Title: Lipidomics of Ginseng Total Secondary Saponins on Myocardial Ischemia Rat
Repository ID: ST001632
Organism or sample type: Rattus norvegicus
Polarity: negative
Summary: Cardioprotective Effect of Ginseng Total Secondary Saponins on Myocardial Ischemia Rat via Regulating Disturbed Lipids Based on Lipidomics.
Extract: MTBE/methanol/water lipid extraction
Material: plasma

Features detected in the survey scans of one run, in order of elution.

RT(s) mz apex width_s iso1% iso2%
483 540.141 2.0e3 8 94 -
483 540.002 1.2e3 6 - -
483 1035.262 1.2e3 6 - -
483 1036.447 1.2e3 7 146 -
483 539.913 1.1e3 8 - -
484 1035.396 3.0e3 6 148 -
484 1036.475 1.7e3 6 - -
484 1035.862 1.6e3 9 - -
484 540.121 1.5e3 8 103 -
484 1036.819 1.5e3 13 - -
484 1035.930 1.5e3 8 101 -
484 1036.800 1.5e3 6 - -
484 539.929 1.3e3 5 - -
485 517.840 3.9e3 11 48 -
485 610.419 3.9e3 14 - -
485 1027.632 2.9e3 13 - -
485 1035.452 2.9e3 11 97 -
485 1036.723 2.9e3 8 - -
485 541.344 2.6e3 12 - -
485 540.046 1.5e3 9 83 -
485 540.638 1.5e3 8 - -
485 540.038 1.5e3 12 - -
485 539.840 1.3e3 5 153 -
485 1036.026 1.3e3 5 119 -
485 1035.219 1.2e3 7 297 -
485 540.080 1.1e3 7 - -
485 539.961 1.1e3 8 - -
485 540.610 1.1e3 10 - -
485 540.647 1.1e3 7 - -
485 539.884 9.5e2 12 - -
486 1053.658 6.1e3 17 41 -
486 584.357 5.0e3 17 - -
486 1035.376 1.9e3 9 241 -
486 540.105 1.6e3 12 145 -
486 540.066 1.3e3 12 - -
486 540.052 1.3e3 11 95 -
486 1036.883 1.2e3 6 - -
486 539.994 1.0e3 5 - -
486 1035.022 9.8e2 8 151 -
487 677.497 3.8e3 13 - -
487 540.090 1.8e3 9 149 -
487 540.099 1.7e3 8 - -
487 1035.939 1.2e3 6 - -
488 725.509 3.5e3 13 - -
488 671.292 2.3e3 14 - -
489 676.306 4.1e3 9 - -
490 625.308 3.0e3 8 - -
490 566.333 1.7e3 8 - -
491 828.555 4.9e3 20 - -
491 973.629 4.2e3 5 58 -
491 1129.671 2.5e3 10 - -
492 666.061 2.6e3 8 - -
495 1062.646 1.3e3 8 - -
496 588.331 2.2e3 12 - -
498 855.585 2.5e3 20 - -
499 600.390 6.1e3 20 - -
499 567.341 5.5e3 16 - -
499 627.409 4.3e3 21 - -
499 506.318 3.4e3 10 - -
499 566.404 2.5e3 9 39 -
499 991.699 2.2e3 4 - -
500 791.491 5.5e3 23 - -
500 650.308 4.2e3 5 - -
500 1104.689 4.0e3 8 - -
500 1087.661 2.7e3 10 71 -
500 1078.673 2.2e3 8 - -
501 1155.686 5.2e3 8 66 -
501 716.475 5.0e3 23 - -
501 651.324 3.9e3 11 - -
502 702.322 6.5e3 11 35 -
502 696.305 5.6e3 10 - -
502 904.576 2.4e3 22 - -
502 567.368 2.3e3 8 - -
502 601.393 2.0e3 15 - -
502 602.387 2.0e3 15 - -
502 567.314 1.6e3 10 - -
503 558.315 4.0e3 11 - -
503 624.306 3.5e3 9 - -
503 829.559 3.2e3 22 - -
503 1077.669 3.0e3 8 - -
503 566.288 2.8e3 8 - -
503 610.373 2.6e3 10 - -
503 628.412 1.9e3 17 - -
503 605.357 1.2e3 5 - -
504 999.644 3.6e3 7 - -
504 1075.698 3.1e3 10 81 -
504 566.116 9.0e2 10 - -
506 594.339 7.4e3 8 - -
508 478.295 6.4e3 9 26 -
509 592.324 2.2e3 11 - -
517 571.337 4.2e3 10 - -
517 1063.698 3.9e3 5 - -
517 494.326 3.4e3 3 - -
518 660.350 2.5e3 4 - -
521 620.355 5.4e3 8 - -
522 550.352 3.9e3 8 - -
526 653.302 2.0e3 7 - -
527 581.366 2.8e3 9 - -
532 854.582 6.8e3 15 - -
532 508.332 2.1e3 4 - -
